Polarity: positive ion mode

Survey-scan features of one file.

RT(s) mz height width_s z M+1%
5 274.965 5.4e3 4 - -
6 274.968 5.5e3 7 - -
9 220.026 1.3e4 11 - -
16 139.988 4.2e4 2 - -
16 156.990 7.4e3 1 - -
16 98.961 1.0e4 2 - -
16 295.119 1.4e4 2 1 11
17 305.148 7.6e3 2 1 13
17 232.930 6.2e3 3 - -
17 259.143 5.3e3 2 - -
17 203.223 1.7e4 2 1 12
17 208.087 7.2e3 2 - -
17 146.164 2.6e4 2 1 10
17 129.139 2.1e4 2 1 7
18 112.111 1.7e4 2 1 6
18 257.979 4.4e4 2 - -
18 204.046 1.5e4 2 - -
18 274.968 1.1e4 5 - -
18 245.234 1.0e4 2 1 14
18 187.057 1.0e5 2 1 14
18 123.041 7.6e4 2 - -
18 260.010 5.7e4 1 1 28
18 301.040 5.4e4 1 - -
18 223.990 3.7e4 1 - -
18 169.046 3.3e4 2 1 17
18 141.052 2.8e4 2 - -
18 151.036 2.0e4 2 1 16
18 146.030 2.0e4 2 - -
18 302.039 1.7e4 1 - -
18 239.969 1.6e4 3 - -
18 303.035 1.5e4 2 - -
18 198.941 1.4e4 2 - -
18 124.041 1.1e4 2 - -
18 125.038 9.1e3 2 - -
18 100.548 8.5e3 2 - -
18 341.103 6.8e3 2 - -
18 186.036 6.3e3 2 - -
18 323.093 5.5e3 2 1 36
19 82.014 1.7e4 2 - -
19 342.101 9.3e3 1 - -
19 109.077 5.9e3 2 - -
19 126.102 5.5e3 2 - -
19 147.113 5.6e4 1 - -
19 84.080 1.9e4 1 - -
19 299.041 1.4e4 1 - -
19 309.165 5.6e3 1 - -
19 404.997 3.1e4 1 - -
19 443.128 2.8e4 1 - -
19 420.970 1.9e4 1 - -
19 337.011 9.6e3 1 - -
19 437.108 6.3e3 1 - -
20 359.002 1.1e5 1 - -
20 191.077 9.3e4 2 1 6
20 343.029 9.0e4 1 - -
20 562.964 4.0e4 1 - -
20 578.937 3.8e4 1 - -
20 320.870 3.3e4 1 - -
20 304.897 2.7e4 1 - -
20 494.977 2.6e4 1 - -
20 327.052 2.5e4 1 - -
20 336.845 1.9e4 2 - -
20 546.990 1.8e4 1 - -
20 459.101 1.6e4 1 - -
20 291.014 1.3e4 1 - -
20 200.042 1.2e4 2 - -
20 361.001 1.2e4 1 - -
20 646.925 1.1e4 1 - -
20 456.845 1.0e4 1 - -
20 630.950 9.9e3 1 - -
20 189.160 9.5e3 2 - -
20 426.991 9.3e3 1 - -
20 209.049 9.3e3 1 - -
20 440.871 8.8e3 1 - -
20 436.945 6.7e3 1 - -
20 524.834 6.4e3 1 - -
20 595.079 6.2e3 1 - -
20 206.886 9.4e4 1 - -
20 494.813 9.0e4 1 - -
20 410.849 8.1e4 1 - -
20 462.866 7.6e4 1 1 5
20 190.913 7.5e4 1 - -
20 394.878 6.6e4 1 - -
20 426.824 4.5e4 1 - -
20 546.827 4.5e4 1 - -
20 562.799 3.9e4 1 - -
20 290.850 3.5e4 1 - -
20 374.975 3.5e4 1 - -
20 630.789 3.2e4 1 - -
20 614.816 3.1e4 1 - -
20 510.786 3.1e4 1 - -
20 219.083 2.8e4 2 - -
20 342.862 2.6e4 1 - -
20 530.854 2.5e4 2 - -
20 510.951 2.4e4 1 - -
20 594.912 2.3e4 1 - -
20 480.837 2.2e4 1 - -
20 496.810 2.2e4 1 - -
20 446.889 2.2e4 1 - -
20 698.777 2.2e4 1 - -
20 682.799 2.1e4 1 - -
20 766.763 2.0e4 1 - -
20 646.764 1.9e4 1 - -
20 260.899 1.7e4 1 - -
20 782.736 1.6e4 1 - -
20 578.773 1.6e4 1 - -
20 412.850 1.5e4 1 - -
20 124.922 1.5e4 1 - -
20 358.836 1.5e4 1 - -
20 326.887 1.4e4 1 - -
20 834.752 1.3e4 1 - -
20 158.965 1.1e4 2 - -
20 106.950 1.1e4 1 - -
20 371.032 1.1e4 1 - -
20 428.822 1.0e4 1 - -
20 526.925 1.0e4 1 - -
20 666.830 9.4e3 1 - -
20 514.878 7.6e3 2 - -
20 367.963 7.3e3 1 - -
20 442.962 7.1e3 1 - -
20 376.975 6.6e3 2 - -
20 251.032 1.0e5 1 - -
20 231.988 2.7e4 2 - -
20 387.008 1.8e4 2 - -
20 197.101 7.7e3 2 - -
21 201.935 9.1e4 2 - -
21 239.921 3.6e4 1 - -
21 213.077 1.6e4 2 - -
21 203.933 1.5e4 1 - -
21 212.852 1.1e4 1 - -
21 364.908 4.5e4 1 - -
21 185.959 2.4e4 2 - -
21 298.065 1.2e4 1 - -
21 180.904 8.0e3 1 - -
21 332.959 3.7e4 2 - -
21 348.932 3.4e4 2 1 7
21 369.028 3.3e4 2 - -
21 156.076 2.9e4 2 - -
21 358.186 2.8e4 1 - -
21 169.985 2.7e4 2 - -
21 158.092 2.6e4 1 - -
21 353.053 2.4e4 2 - -
21 495.931 2.3e4 1 1 11
21 479.957 2.3e4 1 - -
21 110.071 2.1e4 2 - -
21 399.146 1.4e4 1 - -
21 162.956 1.3e4 1 - -
21 137.071 1.3e4 2 - -
21 642.927 1.1e4 1 - -
21 516.024 9.2e3 1 - -
21 263.015 9.2e3 2 - -
21 511.906 9.0e3 1 - -
21 463.983 8.4e3 1 - -
21 146.982 8.0e3 1 - -
21 626.956 7.3e3 1 - -
21 468.890 6.8e3 2 - -
21 337.176 6.6e3 1 - -
21 305.920 6.6e3 3 - -
21 658.906 6.5e3 1 - -
21 189.135 6.1e3 1 - -
21 334.955 5.8e3 1 - -
21 500.053 5.3e3 1 - -
22 291.132 8.5e4 2 - -
22 367.141 3.5e4 1 - -
22 241.032 3.2e4 2 - -
22 280.095 1.6e4 2 - -
22 124.999 1.6e4 1 - -
22 414.001 1.5e4 1 - -
22 435.988 1.4e4 1 - -
22 420.015 1.1e4 1 - -
22 430.008 1.0e4 1 - -
22 442.006 7.7e3 2 - -
22 523.050 7.4e3 1 - -
22 331.072 7.3e3 1 - -
22 326.029 6.8e3 1 - -
22 288.985 6.2e3 1 - -
22 278.987 6.1e3 2 - -
22 398.032 5.5e3 2 - -
22 489.117 7.2e4 2 1 12
22 148.060 7.0e4 2 1 5
22 159.077 5.2e4 1 1 6
22 511.099 3.3e4 2 1 17
22 126.022 2.4e4 2 - -
22 527.075 2.0e4 1 1 18
22 84.044 1.8e4 2 - -
22 283.020 1.4e4 2 - -
22 298.995 8.0e3 1 - -
22 276.157 6.3e3 2 - -
22 365.107 7.1e4 2 1 9
22 381.082 5.8e4 2 1 11
22 219.050 4.0e4 2 - -
22 284.081 1.8e4 2 - -
22 344.087 9.2e3 2 - -
22 255.065 7.6e3 2 - -
22 340.022 7.0e3 2 - -
22 306.063 6.3e3 2 - -
22 292.104 2.0e4 2 - -
22 129.065 1.8e4 2 - -
22 114.065 1.1e4 2 - -
22 310.115 9.1e3 2 - -
22 730.238 6.6e3 2 - -
23 332.097 3.5e4 2 - -
23 90.055 2.9e4 2 - -
23 274.093 2.5e4 2 1 9
23 264.118 1.8e4 2 - -
23 543.136 1.2e4 2 1 17
23 138.055 9.9e3 2 - -
23 171.151 8.6e3 2 - -
23 584.163 6.7e3 2 1 23
23 568.190 6.2e3 3 - -
23 705.190 1.1e5 2 1 20
23 116.071 9.8e4 2 1 5
23 102.091 6.5e4 2 1 5
23 260.053 1.4e4 3 - -
23 228.978 1.4e4 2 - -
23 317.195 7.5e3 2 - -
23 415.049 6.6e3 2 - -
23 568.185 5.9e3 3 - -
23 144.103 5.5e4 2 - -
23 247.044 3.1e4 3 - -
23 230.097 2.6e4 2 - -
23 371.059 1.7e4 2 - -
23 851.270 1.3e4 2 - -
23 403.086 1.2e4 2 - -
23 362.014 9.9e3 3 - -
23 346.041 9.9e3 3 - -
23 112.051 9.1e3 2 - -
23 867.241 9.1e3 2 - -
23 370.054 8.9e3 3 - -
23 263.018 8.3e3 2 - -
23 374.217 5.3e3 2 - -
23 386.028 5.3e3 2 - -
24 152.056 2.4e4 2 - -
24 188.128 1.6e4 2 - -
24 136.062 1.5e4 2 - -
24 364.065 1.0e4 2 - -
24 347.030 9.3e3 2 - -
24 361.188 9.1e3 2 - -
24 327.070 8.8e3 2 - -
24 137.047 7.9e3 2 - -
24 375.225 6.0e3 2 1 18
24 238.039 5.5e3 2 - -
24 139.050 4.4e4 2 - -
24 121.039 8.1e3 2 - -
24 172.134 7.7e3 2 - -
24 189.125 7.3e3 2 - -
24 192.160 6.1e3 2 - -
24 205.114 7.8e4 1 - -
24 146.028 2.7e4 2 - -
24 192.032 1.2e4 2 - -
25 204.380 2.1e4 1 - -
25 145.049 1.2e4 2 - -
25 262.130 8.5e3 3 1 11
25 136.932 1.9e4 9 - -
25 161.980 6.4e3 5 1 15
25 203.053 2.2e4 4 - -
26 177.957 9.0e4 9 1 2
26 193.931 7.5e3 8 - -
26 204.997 1.2e4 7 - -
26 236.073 1.1e4 11 - -
27 218.983 1.1e4 7 - -
27 195.969 2.0e4 10 - -
28 270.952 9.8e3 6 - -
29 232.013 1.3e4 3 - -
30 646.037 7.4e3 12 1 20
30 187.056 6.3e3 5 - -
30 223.008 5.5e3 3 - -
30 158.028 1.8e4 12 - -
30 156.042 6.5e3 5 - -
30 139.018 6.3e3 5 - -
31 159.968 9.9e3 6 - -
31 123.040 6.0e3 6 - -
31 347.027 5.3e3 3 - -
31 192.032 1.2e4 3 - -
31 214.918 9.3e3 4 - -
31 298.044 8.4e4 1 - -
31 316.055 2.9e4 1 - -
31 141.001 1.6e4 2 - -
31 77.039 1.2e4 1 - -
31 88.022 8.8e3 2 - -
31 151.035 6.0e3 3 - -
32 174.038 6.1e3 2 - -
32 160.133 2.3e4 2 1 8
32 202.038 1.0e4 2 - -
32 279.092 5.5e3 23 - -
32 136.061 1.4e4 2 - -
32 196.985 1.1e4 2 - -
32 434.116 5.8e3 2 2 36
33 113.034 5.1e4 2 - -
33 146.027 2.3e4 3 - -
33 152.056 2.3e4 2 1 6
33 186.112 1.9e4 1 - -
33 349.069 1.3e4 1 1 15
33 189.123 1.1e4 2 - -
33 327.067 1.0e4 1 - -
33 371.113 1.0e4 1 - -
33 368.991 7.2e3 2 - -
33 361.182 6.7e3 2 - -
33 172.132 6.5e3 1 - -
33 139.049 1.0e5 2 1 7
33 124.038 6.9e4 2 1 6
33 364.064 3.4e4 2 - -
33 262.126 1.8e4 2 1 14
33 121.039 1.7e4 2 - -
33 112.050 7.5e3 2 - -
33 280.139 5.8e3 2 - -
33 192.159 5.4e3 2 - -
33 226.961 1.7e4 3 - -
33 110.974 1.3e4 3 - -
34 219.017 9.6e4 2 - -
34 169.034 7.3e4 2 - -
34 188.023 3.9e4 3 - -
34 113.964 2.3e4 217 1 6
34 237.027 2.3e4 2 - -
34 170.012 2.0e4 3 - -
34 110.010 2.0e4 6 - -
34 201.007 1.8e4 2 - -
34 309.049 1.2e4 2 1 9
34 234.028 1.1e4 2 - -
34 297.014 6.9e3 2 - -
34 220.023 6.4e3 3 - -
34 154.033 5.4e3 3 - -
34 393.001 7.2e3 2 - -
34 252.988 6.1e3 2 - -
34 204.380 2.4e4 2 - -
34 346.996 1.8e4 3 - -
34 145.049 1.2e4 2 - -
34 247.057 1.1e4 4 - -
34 167.509 5.7e3 3 - -
34 158.504 5.6e3 3 - -
34 302.969 9.4e3 3 1 9
35 150.057 4.2e4 2 1 5
35 133.031 8.7e4 2 - -
35 265.023 2.2e4 4 - -
35 324.043 1.3e4 2 1 14
36 272.967 1.9e4 3 - -
36 119.035 6.3e4 3 - -
36 137.318 5.1e4 2 - -
36 110.034 2.5e4 2 - -
36 357.036 2.5e4 2 1 17
36 193.002 2.2e4 3 - -
36 205.021 2.1e4 3 1 19
36 409.001 1.5e4 2 1 9
36 311.030 1.4e4 2 - -
36 295.064 1.2e4 3 1 15
36 156.019 8.8e3 2 2 17
36 300.009 6.0e3 3 - -
36 120.018 5.5e3 3 - -
36 237.989 2.1e4 3 - -
36 374.025 1.8e4 2 1 15
36 117.518 9.2e3 3 - -
36 239.006 5.8e3 2 - -
38 258.946 6.3e3 6 - -
41 282.119 7.4e3 3 1 12
41 348.069 4.8e4 4 1 9
41 130.049 3.3e4 3 - -
41 236.992 2.3e4 4 1 10
41 273.038 1.5e4 4 - -
41 136.014 1.3e4 3 - -
41 227.032 1.1e4 4 - -
41 232.013 8.4e3 4 - -
41 167.996 5.8e3 3 - -
42 241.156 8.7e3 4 1 16
42 257.059 7.0e3 4 - -
42 241.153 8.4e3 5 1 16
46 154.990 8.1e3 208 - -
46 202.180 6.2e4 4 1 11
46 257.979 8.6e3 5 - -
46 255.942 6.7e3 2 - -
47 255.945 7.0e3 12 - -
48 257.975 8.6e3 5 - -
48 206.048 1.0e4 5 - -
49 215.092 7.0e3 133 - -
49 249.052 6.9e3 4 - -
49 236.070 1.4e4 19 - -
49 181.025 9.9e3 4 - -
49 118.121 7.1e3 19 - -
50 113.033 9.0e3 5 - -
50 261.057 4.2e4 8 1 8
51 329.027 2.4e4 5 1 11
51 152.056 1.8e4 8 - -
51 258.094 4.6e4 3 1 10
51 267.059 4.3e4 3 1 10
52 123.044 8.9e4 4 1 7
52 119.048 6.8e4 4 1 7
52 147.044 6.2e4 4 1 8
52 266.033 4.4e4 4 - -
52 95.049 2.3e4 4 1 6
52 91.054 2.0e4 4 1 6
52 283.024 1.1e4 5 - -
52 204.061 1.0e4 3 - -
52 401.101 1.0e4 3 1 18
52 349.985 7.2e3 5 1 15
53 220.026 1.1e4 3 - -
53 317.998 1.0e4 4 - -
53 121.064 5.5e3 4 - -
56 132.101 1.8e4 3 1 8
56 216.053 2.2e4 3 - -
56 86.096 1.5e4 3 1 6
57 248.149 3.7e4 7 - -
58 257.975 1.0e4 9 - -
